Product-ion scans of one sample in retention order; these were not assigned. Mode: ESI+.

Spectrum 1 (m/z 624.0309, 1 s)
[[125.9911:1];[287.9479:1];[331.9524:2];[351.9592:1];[373.9646:1];[393.9691:3];[395.9650:1];[413.9754:2];[415.9712:2];[455.9913:3];[475.9922:4];[477.9890:5];[540.0056:13];[541.0057:2];[558.0162:4];[622.0291:100];[624.0324:2]]

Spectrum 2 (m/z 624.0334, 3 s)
[[331.9527:2];[351.9553:1];[373.9632:1];[393.9698:2];[413.9761:1];[415.9724:2];[455.9857:2];[457.9839:1];[475.9954:3];[477.9906:6];[540.0064:15];[541.0106:2];[558.0155:5];[559.0146:1];[622.0290:100];[624.0359:4]]

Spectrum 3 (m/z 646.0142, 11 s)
[[185.0083:11];[227.1158:7];[244.0236:9];[258.9826:7];[296.7305:8];[304.9843:11];[339.2339:12];[341.2531:10];[365.0177:8];[365.8962:10];[367.8098:11];[375.8033:9];[415.9026:8];[427.3488:7];[428.2462:13];[431.9072:8];[432.9667:7];[440.8540:8];[458.7328:7];[461.8156:7];[463.7337:10];[464.3982:9];[481.8694:9];[506.8201:8];[511.0585:9];[513.1663:11];[515.1880:10];[523.9479:9];[533.1446:11];[538.0222:8];[543.0380:7];[603.9951:7];[617.1598:8];[621.9948:8];[622.0276:11];[644.0086:100]]

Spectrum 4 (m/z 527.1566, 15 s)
[[122.9278:4];[129.1015:3];[164.9286:5];[169.9916:5];[178.9491:3];[180.8997:9];[180.9274:5];[185.0519:4];[185.9586:14];[191.0413:4];[196.8757:6];[196.9270:3];[201.9289:5];[203.0550:4];[212.8519:5];[214.0075:5];[222.9857:5];[224.0284:4];[229.9795:5];[245.9506:4];[246.0303:4];[260.0297:3];[273.9158:4];[301.0526:5];[347.0956:10];[361.0177:4];[365.1067:24];[366.1096:4];[371.9273:3];[376.9706:4];[381.0771:3];[399.0410:4];[401.0652:4];[415.0008:4];[467.1404:5];[527.1579:100]]

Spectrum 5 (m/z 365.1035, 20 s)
[[122.1001:6];[134.0203:10];[141.0688:6];[143.0305:7];[147.1176:7];[148.9580:6];[150.9736:6];[160.0314:9];[162.0493:7];[166.8423:6];[175.1252:7];[177.0320:6];[185.9641:8];[191.1138:7];[196.8747:15];[197.0917:6];[203.0535:10];[204.0564:10];[208.0330:6];[214.0014:8];[214.9648:6];[216.9821:6];[223.1237:6];[228.1220:7];[229.1060:6];[229.9849:7];[232.0586:6];[260.0506:9];[282.1354:7];[284.1750:6];[303.1003:6];[318.1896:6];[322.6964:6];[339.1537:8];[363.0872:8];[365.1066:100]]

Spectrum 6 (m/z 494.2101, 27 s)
[[136.0579:15];[137.0483:11];[152.0705:13];[154.0485:14];[159.0324:14];[164.0637:12];[177.0348:11];[194.0819:11];[199.1067:24];[199.9888:12];[202.9635:13];[209.1358:12];[213.1245:17];[231.0809:26];[231.1228:13];[240.0848:11];[244.1299:12];[250.0677:12];[250.0947:13];[265.0672:15];[277.1104:15];[286.0823:13];[287.2117:14];[292.1154:12];[334.1269:11];[353.1661:12];[356.0921:12];[360.1371:13];[363.1314:11];[365.1076:20];[392.0454:11];[422.1855:16];[456.1689:18];[476.1963:12];[492.2473:15];[494.2094:100]]

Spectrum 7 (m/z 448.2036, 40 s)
[[120.0821:21];[125.0671:20];[127.0878:19];[129.1011:36];[141.0987:19];[151.0880:22];[159.0588:19];[168.0720:19];[169.0963:47];[170.0576:21];[170.0790:19];[171.0705:18];[171.1110:18];[174.0708:21];[183.1107:26];[192.0864:17];[201.0669:32];[227.1073:18];[231.0583:19];[245.0604:20];[258.1427:18];[271.0511:19];[271.1761:21];[276.1471:18];[286.1540:39];[289.1613:23];[300.1128:19];[321.1432:17];[330.2177:18];[337.1694:21];[388.1828:24];[392.1787:21];[407.1927:18];[430.1932:25];[446.2585:26];[448.2028:100]]

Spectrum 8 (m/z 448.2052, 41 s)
[[127.0829:22];[129.1036:24];[136.0460:20];[136.0847:20];[152.0587:53];[160.0754:16];[169.0927:27];[175.1177:20];[197.1276:45];[198.1103:17];[199.0737:17];[202.0947:18];[206.0515:18];[208.1136:19];[218.1486:19];[223.0525:20];[226.1458:20];[252.0550:30];[259.1393:19];[269.0473:21];[269.0923:16];[272.1795:16];[273.1208:17];[281.1894:21];[294.0051:17];[301.1234:18];[313.1548:16];[320.1549:19];[324.1677:23];[336.2371:21];[348.1080:25];[349.1632:18];[365.1749:20];[370.1678:17];[430.1913:18];[448.2014:100]]

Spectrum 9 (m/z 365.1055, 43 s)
[[105.0727:15];[106.0687:10];[110.0696:34];[121.9968:10];[129.1006:14];[130.0880:15];[143.0271:12];[147.0419:11];[148.0848:12];[152.0571:12];[156.0781:13];[162.0942:12];[164.1132:10];[167.0480:13];[167.1041:18];[173.0743:13];[188.0692:18];[191.0624:12];[192.1028:11];[202.1007:13];[203.0518:21];[209.1384:15];[220.1208:10];[223.1531:13];[225.1492:13];[233.0948:13];[235.0928:13];[242.1055:12];[251.1518:25];[252.0722:14];[281.1490:11];[311.1220:10];[322.1794:12];[363.1704:12];[363.2054:12];[365.1060:100]]

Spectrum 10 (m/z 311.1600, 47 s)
[[110.0695:27];[120.0793:21];[125.0471:14];[129.0997:22];[130.0619:17];[130.0843:19];[140.0698:49];[146.0650:16];[150.0519:17];[155.0868:20];[161.0956:17];[164.1151:21];[171.0657:18];[180.0965:18];[182.0919:20];[191.0779:17];[192.0873:20];[200.0737:29];[203.0629:18];[208.1178:17];[209.0971:16];[213.1176:15];[221.1219:17];[224.0224:17];[224.1357:27];[225.1216:17];[226.0070:21];[226.0739:15];[266.1129:19];[267.1640:18];[268.1472:20];[269.1424:19];[293.1086:17];[293.1550:17];[309.1906:14];[311.1598:100]]

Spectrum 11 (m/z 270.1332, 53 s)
[[107.0425:6];[110.0365:11];[110.0656:5];[120.0765:8];[125.0464:36];[130.0522:9];[133.0934:7];[136.0738:14];[137.0451:100];[138.0501:10];[138.1287:6];[140.0692:73];[141.0725:7];[141.1014:9];[148.0629:5];[148.1103:8];[150.0518:8];[152.0717:6];[158.0872:5];[161.0866:6];[166.0942:6];[166.1211:10];[178.1061:5];[180.1014:5];[183.1480:40];[191.0794:7];[192.1123:8];[196.1429:6];[201.1245:6];[206.0464:6];[210.1136:7];[211.1432:36];[212.1465:6];[224.1280:38];[225.1326:10];[270.1339:32]]

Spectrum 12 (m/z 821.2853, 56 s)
[[111.0433:93];[154.0479:20];[155.0528:23];[158.0481:20];[171.0656:70];[176.0556:83];[186.0530:32];[188.0680:21];[203.1391:25];[205.0970:25];[213.0866:19];[240.0613:63];[241.0702:26];[250.1279:84];[251.1308:26];[273.1202:20];[323.1256:55];[341.1372:33];[348.1032:100];[349.1058:21];[383.1341:28];[402.1480:20];[415.1103:73];[426.1473:47];[442.1938:20];[444.1566:60];[453.2028:28];[484.2103:23];[551.1777:64];[555.2501:22];[558.1927:21];[561.1507:23];[599.2743:35];[646.3068:26];[697.2362:31];[784.2951:47]]

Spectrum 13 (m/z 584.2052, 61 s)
[[137.0731:21];[147.0564:46];[149.0729:23];[163.0593:23];[177.0307:37];[190.0944:21];[201.1158:24];[222.0740:23];[229.1113:22];[231.0420:63];[240.0978:29];[254.0601:32];[288.0645:20];[293.0934:25];[296.0743:28];[310.1013:21];[313.1244:24];[325.0962:100];[327.1004:19];[333.0896:19];[343.0648:19];[345.1951:19];[393.1475:21];[415.0634:21];[423.1632:20];[437.1509:25];[441.0552:29];[454.1446:38];[455.1402:21];[456.1616:24];[462.1185:20];[465.1141:24];[565.2236:19];[566.1919:35];[582.2020:32];[582.2362:20]]

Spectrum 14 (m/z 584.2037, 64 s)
[[134.0387:13];[135.0650:15];[147.0564:55];[147.1135:17];[149.0735:17];[181.0481:17];[183.1526:13];[222.0716:14];[225.1158:15];[231.0385:67];[232.0509:16];[248.0791:15];[254.0564:29];[272.1147:14];[279.0449:14];[283.1257:13];[288.0571:23];[293.1075:22];[297.1183:14];[325.0981:100];[326.1010:20];[327.1034:19];[362.0653:13];[371.1689:13];[416.2251:15];[436.1283:15];[436.2198:14];[437.1514:28];[454.1347:26];[457.9194:13];[563.2175:13];[567.1798:13];[568.2710:18];[581.2391:17];[582.2208:14];[584.1989:16]]

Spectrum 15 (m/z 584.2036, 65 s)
[[118.0317:13];[134.0294:12];[136.0731:18];[147.0584:23];[149.0732:16];[177.0303:22];[205.0477:13];[206.0902:10];[209.0127:10];[222.0713:10];[231.0439:24];[232.0428:11];[272.0676:10];[277.1162:10];[285.1275:11];[296.0729:10];[309.1398:13];[325.0992:100];[327.0938:12];[332.1033:11];[333.1099:13];[362.0801:10];[365.1069:11];[379.1213:11];[385.2023:11];[391.1067:12];[393.1685:12];[412.2060:11];[437.1489:22];[442.2553:10];[454.1447:18];[534.2393:13];[566.1917:21];[567.1994:10];[582.2896:12];[584.2009:18]]

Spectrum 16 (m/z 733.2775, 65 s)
[[111.0418:57];[114.0642:32];[135.0945:22];[136.0598:53];[148.0581:23];[170.0569:85];[170.0852:21];[182.0775:24];[212.0895:60];[213.0958:45];[222.0843:20];[235.1094:22];[303.1330:100];[305.1317:38];[321.1174:42];[344.0938:20];[347.1669:20];[349.0606:25];[358.1509:26];[379.4623:20];[381.0623:21];[381.1367:43];[382.1302:23];[399.1575:29];[400.1606:28];[402.0699:23];[449.1898:20];[474.1262:20];[511.1804:21];[515.2343:21];[564.2250:31];[570.1962:27];[618.1620:20];[622.0311:63];[625.9276:20];[720.7053:20]]

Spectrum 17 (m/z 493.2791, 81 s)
[[112.1124:13];[129.1054:16];[136.0724:16];[139.0432:9];[155.1159:12];[156.0771:10];[173.0907:11];[185.0959:18];[185.1248:10];[198.1589:11];[204.0774:11];[210.1110:10];[212.1750:16];[213.1797:9];[223.1048:14];[224.1087:11];[225.0124:10];[229.2035:10];[240.1727:11];[245.0743:11];[251.1072:10];[263.1375:12];[264.0713:10];[265.0840:22];[318.2144:10];[322.1452:12];[342.1271:10];[348.1231:11];[366.1478:11];[371.1207:9];[436.2074:11];[464.2537:17];[467.1433:9];[473.2600:11];[476.2453:10];[493.2767:100]]

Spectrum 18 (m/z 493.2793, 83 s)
[[110.0732:10];[120.0795:16];[127.0863:10];[130.0948:11];[133.0670:9];[140.0699:9];[147.0713:9];[155.1213:15];[156.0786:14];[177.0981:12];[184.1417:10];[185.0907:10];[187.1059:11];[195.0775:10];[198.1580:13];[212.1033:10];[219.0829:10];[224.1057:10];[226.1141:10];[229.2030:11];[231.0863:9];[235.0941:10];[238.1519:9];[240.1315:12];[248.1498:9];[251.1061:15];[265.0855:28];[266.0743:10];[273.0783:10];[282.1340:10];[378.1143:11];[419.1935:10];[464.2574:14];[466.2610:9];[476.2535:18];[493.2777:100]]

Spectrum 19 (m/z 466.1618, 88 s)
[[127.0852:22];[130.0487:18];[146.0606:18];[148.1065:15];[167.0767:17];[169.0965:37];[188.0964:16];[191.0834:19];[208.0589:26];[213.1236:23];[223.1521:15];[227.1195:15];[227.1590:15];[241.0749:16];[257.1982:23];[267.1841:15];[272.1401:18];[277.1876:21];[289.1652:18];[295.0977:15];[305.1214:20];[336.0562:16];[355.1257:32];[356.1318:17];[362.1978:15];[369.1444:21];[370.1418:15];[373.1294:15];[378.1814:15];[379.1228:17];[385.1319:17];[387.1530:18];[406.1342:23];[448.1559:15];[449.1490:21];[466.1602:100]]

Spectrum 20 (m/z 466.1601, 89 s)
[[120.0812:14];[127.0847:15];[129.1010:18];[136.0764:18];[145.0597:13];[162.0546:18];[169.0965:36];[170.1035:15];[171.1058:14];[173.0799:16];[175.0909:13];[182.0842:15];[184.1026:13];[189.0866:13];[198.1649:18];[201.0684:16];[208.0639:13];[215.0810:15];[227.0579:12];[239.1342:13];[240.1739:19];[241.1667:13];[257.1960:20];[272.0943:14];[292.1027:13];[305.1252:14];[323.1390:13];[324.1494:16];[351.6626:17];[355.1275:22];[369.1481:20];[387.1512:19];[402.1903:12];[423.1886:19];[424.1506:20];[466.1581:100]]

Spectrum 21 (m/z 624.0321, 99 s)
[[125.9898:1];[331.9532:2];[351.9563:2];[393.9702:3];[413.9755:2];[415.9726:2];[455.9871:2];[475.9930:3];[477.9881:6];[540.0048:12];[541.0084:2];[558.0155:6];[622.0287:100];[624.0337:3]]

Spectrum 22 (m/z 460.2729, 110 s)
[[102.0521:18];[110.0734:19];[116.0735:17];[129.0636:35];[129.1008:22];[130.0486:24];[147.1127:18];[169.1328:37];[173.1240:17];[174.1310:24];[187.1035:17];[196.1433:88];[197.1283:82];[198.1296:20];[199.1026:23];[200.0983:17];[206.0941:17];[213.1022:17];[214.1553:100];[224.1409:35];[225.1196:20];[242.1468:25];[249.1200:17];[252.0250:34];[253.0958:21];[256.1112:37];[278.1281:17];[310.0918:22];[315.1390:19];[371.1516:16];[371.2364:20];[381.1252:16];[411.0762:23];[442.2658:17];[458.1895:17];[458.2226:29]]

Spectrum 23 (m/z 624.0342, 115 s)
[[289.9424:1];[331.9540:2];[351.9601:1];[353.9545:1];[393.9691:3];[395.9689:1];[413.9751:3];[415.9706:2];[455.9860:2];[475.9900:4];[477.9878:6];[540.0053:11];[541.0085:2];[558.0181:3];[622.0287:100];[624.0355:4]]

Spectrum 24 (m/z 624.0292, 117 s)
[[329.9577:1];[331.9543:2];[351.9604:1];[393.9703:2];[413.9760:2];[415.9723:2];[455.9869:2];[475.9951:4];[477.9869:4];[540.0037:12];[541.0096:2];[558.0158:5];[559.0247:1];[622.0287:100];[624.0341:3]]

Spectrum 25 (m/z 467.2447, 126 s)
[[102.0550:17];[110.0700:24];[119.0796:20];[120.0782:25];[136.0392:39];[136.0752:22];[158.1001:30];[173.0925:25];[175.0751:19];[180.0384:19];[185.0788:17];[188.0937:29];[192.0503:18];[219.0478:16];[223.1040:24];[223.1474:19];[240.1463:17];[276.0917:24];[284.0825:18];[288.0800:20];[304.1787:17];[307.0352:17];[309.9330:17];[312.0583:17];[335.0367:19];[339.2181:22];[345.0433:17];[360.1555:19];[366.1478:17];[402.1497:20];[420.1307:18];[422.1864:21];[447.1856:20];[452.2346:18];[465.1613:19];[467.2495:100]]

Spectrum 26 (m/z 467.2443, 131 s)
[[110.0703:21];[123.0432:19];[128.0764:30];[129.1010:26];[152.1055:38];[156.0830:27];[166.0616:35];[171.0787:23];[172.0964:23];[175.0793:25];[178.0087:19];[180.0840:22];[181.0593:37];[194.0847:28];[203.0965:23];[208.1123:20];[227.1174:27];[229.1180:26];[236.0380:20];[254.0867:19];[256.1721:21];[257.1190:26];[264.0987:21];[268.0817:22];[291.1358:21];[299.0770:19];[320.1985:30];[336.2099:22];[338.1331:22];[341.0776:21];[379.2589:21];[380.2107:23];[423.2528:19];[425.2431:22];[439.2575:25];[467.2470:100]]

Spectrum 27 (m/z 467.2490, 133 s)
[[108.0494:13];[126.0886:18];[130.0854:22];[136.0619:22];[149.0697:14];[159.1220:15];[175.1191:16];[187.1161:13];[195.0755:18];[206.1136:31];[222.1111:13];[235.1431:17];[245.1320:18];[251.1418:13];[263.0880:13];[275.0929:17];[284.0756:15];[288.0902:13];[295.0876:24];[300.1485:13];[310.0945:17];[342.0870:14];[353.1737:15];[360.1745:16];[362.2030:27];[369.2021:16];[379.2697:15];[423.1755:13];[425.2530:16];[426.2311:13];[426.6832:14];[432.1353:14];[450.2213:18];[456.7067:17];[464.2159:13];[467.2471:100]]

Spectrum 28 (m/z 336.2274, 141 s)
[[107.0477:16];[114.0908:13];[120.0778:12];[129.0655:11];[129.1003:12];[134.0665:17];[134.0936:11];[136.0742:9];[140.0847:11];[144.0739:10];[145.0618:9];[146.0595:21];[147.1027:10];[154.0878:13];[155.0900:10];[159.0902:9];[164.0734:9];[173.1304:13];[176.1022:11];[178.1210:11];[180.0780:10];[184.1108:9];[187.0768:10];[188.0699:36];[191.1247:10];[192.0669:13];[192.1469:9];[206.1164:100];[207.1203:12];[221.0961:15];[241.0898:9];[272.1300:10];[293.2409:9];[318.1319:13];[319.1958:24];[336.2245:12]]

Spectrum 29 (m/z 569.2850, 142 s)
[[116.0708:28];[135.0450:17];[164.0773:23];[184.0945:18];[196.1306:22];[197.1340:29];[198.0792:23];[213.1208:34];[229.1099:32];[233.1087:19];[241.1441:19];[245.1840:17];[284.1368:30];[297.1664:22];[308.1556:17];[323.1949:100];[324.1950:25];[333.1403:18];[350.1511:17];[364.1338:22];[370.9389:18];[371.2024:22];[395.1758:27];[398.1181:21];[407.1728:18];[407.2355:18];[411.1152:20];[436.2032:20];[458.0956:18];[496.1645:19];[508.4931:19];[509.1544:18];[514.8813:18];[548.2279:18];[549.1543:18];[567.2583:22]]

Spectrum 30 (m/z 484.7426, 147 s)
[[110.0724:100];[114.0658:18];[129.0644:26];[129.1006:37];[130.0814:19];[136.0765:20];[137.0708:22];[149.0672:18];[169.0541:18];[175.1205:35];[180.0744:26];[181.0940:21];[183.1102:20];[186.0860:41];[199.1043:26];[201.1074:19];[212.1002:18];[217.1014:23];[225.0983:30];[226.1183:19];[240.0988:47];[250.1046:22];[268.1652:19];[269.1246:21];[292.1341:23];[296.1374:20];[297.1198:33];[298.1723:20];[307.1375:20];[335.1665:20];[353.1494:18];[354.1443:32];[367.1650:42];[372.1530:33];[475.7372:18];[480.2711:21]]

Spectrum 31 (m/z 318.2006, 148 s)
[[98.0595:23];[99.0573:12];[112.0849:15];[114.0901:35];[116.0724:19];[119.9020:13];[136.0744:15];[148.1058:20];[153.0519:13];[156.0764:15];[159.1120:100];[160.1160:33];[162.0544:14];[164.0825:14];[170.0642:23];[173.1274:45];[174.0992:14];[175.1146:18];[178.1018:12];[178.9596:12];[180.0742:13];[181.0825:12];[187.1051:14];[189.1022:16];[200.1799:22];[203.1322:20];[230.1071:18];[255.1040:14];[256.1751:16];[268.0414:13];[273.1155:13];[276.1732:12];[277.1320:20];[284.1194:12];[293.0686:14];[300.1221:35]]

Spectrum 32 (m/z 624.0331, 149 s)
[[269.9335:1];[331.9536:1];[351.9590:2];[393.9702:4];[413.9761:2];[415.9729:2];[455.9882:3];[475.9958:3];[477.9884:5];[540.0056:13];[541.0073:2];[558.0142:5];[622.0286:100];[624.0323:3]]

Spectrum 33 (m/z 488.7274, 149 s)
[[110.0724:23];[113.0718:22];[114.0651:24];[120.0786:100];[161.0558:24];[167.0826:23];[169.0979:44];[175.0724:23];[175.1161:53];[177.1011:25];[183.1118:22];[185.1314:25];[187.0709:32];[187.1076:33];[198.1266:23];[200.1380:23];[201.1219:22];[209.0916:22];[215.1382:35];[230.0837:22];[231.1116:23];[240.1367:31];[245.1082:22];[266.1378:26];[276.1335:28];[281.1186:24];[284.1550:29];[297.1152:21];[326.1758:27];[331.1850:26];[374.1683:34];[379.1534:24];[425.1392:22];[434.1644:23];[455.2466:23];[470.1416:22]]

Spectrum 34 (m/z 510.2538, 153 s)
[[110.0686:13];[115.0514:14];[120.0774:12];[129.1000:17];[136.0742:67];[143.1184:30];[148.0779:21];[153.0503:14];[155.0824:14];[159.0848:17];[193.0988:14];[200.1383:17];[203.0889:13];[210.0687:13];[215.1096:13];[221.0916:71];[222.0956:27];[233.1493:12];[242.0846:13];[244.1330:15];[267.1114:17];[272.1623:13];[277.1578:13];[278.1125:100];[280.1180:13];[281.1367:13];[309.1035:13];[316.1346:14];[319.1219:15];[344.1505:15];[361.1334:13];[363.2029:43];[391.1889:18];[433.2291:15];[482.2816:13];[510.2552:23]]

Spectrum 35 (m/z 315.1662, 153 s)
[[91.0567:11];[105.0687:13];[114.0658:100];[115.0879:11];[116.0678:12];[117.0598:10];[120.0788:11];[140.0848:9];[149.0588:11];[150.0863:10];[156.0723:11];[159.0869:11];[166.0605:26];[173.0797:11];[175.1159:12];[181.0511:11];[183.1428:10];[184.0736:10];[191.0972:10];[193.0922:10];[199.1008:11];[202.1049:12];[205.0168:11];[209.1338:12];[223.1056:13];[232.1373:10];[235.0285:11];[236.0949:12];[236.1236:12];[239.1441:11];[250.1076:10];[260.0958:16];[266.1127:13];[271.0672:10];[297.0832:16];[298.0892:13]]

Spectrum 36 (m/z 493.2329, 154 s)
[[104.0570:17];[110.0699:16];[120.0771:29];[129.1003:33];[136.0754:32];[148.0598:29];[154.0569:18];[157.0969:100];[158.0927:18];[161.0782:18];[167.0822:24];[175.1190:17];[189.0855:18];[205.0430:20];[205.1007:80];[211.1455:18];[213.0862:18];[228.1339:19];[233.0924:64];[234.0946:19];[235.1141:19];[258.1407:18];[261.1392:32];[262.1150:17];[274.1924:19];[283.1535:24];[297.1492:22];[299.1094:17];[342.1054:20];[342.1473:23];[347.1809:17];[350.1622:20];[361.1684:17];[396.1476:23];[437.2014:18];[491.2058:30]]

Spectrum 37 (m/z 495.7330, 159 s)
[[110.0694:37];[120.0795:100];[129.1031:31];[130.0854:29];[136.0732:25];[140.0785:26];[146.0588:19];[156.0765:36];[157.0937:37];[169.1314:19];[170.0625:17];[175.1189:31];[177.1006:32];[182.0744:19];[183.1479:28];[185.0953:17];[191.1143:29];[194.1133:19];[205.0973:33];[206.0964:20];[217.0763:19];[218.1162:21];[233.0947:41];[255.0921:19];[255.1438:42];[263.0717:19];[263.1386:18];[272.1746:28];[296.1333:17];[302.0992:20];[329.1477:20];[354.2003:18];[364.1431:17];[373.1343:18];[472.2532:33];[477.2340:30]]

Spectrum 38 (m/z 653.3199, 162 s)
[[110.0704:9];[120.0798:16];[121.0862:10];[123.0388:9];[128.0684:9];[129.1035:11];[141.0667:12];[171.0798:9];[175.1122:17];[182.0824:9];[187.1058:13];[189.0813:11];[195.0669:9];[216.1017:10];[223.1207:9];[229.1220:11];[237.0193:10];[240.1302:12];[246.1177:9];[249.1231:13];[259.1429:15];[263.1389:10];[312.1516:9];[339.0475:10];[341.1180:9];[351.1614:9];[380.1762:9];[392.1612:9];[402.1020:10];[409.1515:11];[440.1654:9];[462.2174:10];[525.2797:10];[567.2880:10];[650.2684:13];[653.3213:100]]

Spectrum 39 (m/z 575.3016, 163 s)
[[129.1010:35];[136.0722:42];[150.0555:19];[155.0810:23];[169.0926:22];[185.1630:100];[186.1676:24];[187.1048:34];[189.0855:29];[199.0684:26];[203.0625:40];[213.1583:67];[217.0796:54];[227.0974:24];[234.1448:54];[258.1076:24];[260.0920:22];[272.0842:36];[286.1013:23];[290.0950:37];[291.0973:22];[296.1606:20];[300.1837:20];[302.1296:31];[304.1192:21];[328.1134:26];[332.1422:23];[333.2115:26];[389.1654:29];[401.1279:20];[421.1777:19];[432.2858:22];[433.2794:22];[452.1361:26];[556.2667:20];[572.2670:21]]

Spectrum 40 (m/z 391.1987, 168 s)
[[110.0708:38];[116.0697:18];[120.0780:20];[129.1011:45];[133.0277:18];[136.0531:27];[136.0777:36];[150.0602:25];[151.0788:23];[155.0774:20];[156.0985:18];[166.0602:21];[167.0793:22];[175.1196:23];[185.0934:23];[187.1422:21];[215.0764:23];[216.0871:100];[217.0894:25];[217.1346:19];[218.1142:22];[226.1135:20];[227.1026:22];[229.1293:20];[231.1110:19];[235.1161:19];[240.0882:57];[245.1170:22];[249.1495:19];[272.1147:22];[279.1003:24];[282.1143:18];[300.1080:63];[301.1138:19];[358.1376:18];[389.1972:27]]

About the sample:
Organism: Mus musculus
Mass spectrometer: maXis
Preparation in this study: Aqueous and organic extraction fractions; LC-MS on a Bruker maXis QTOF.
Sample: extract: aqueous
Title: Mouse dataset
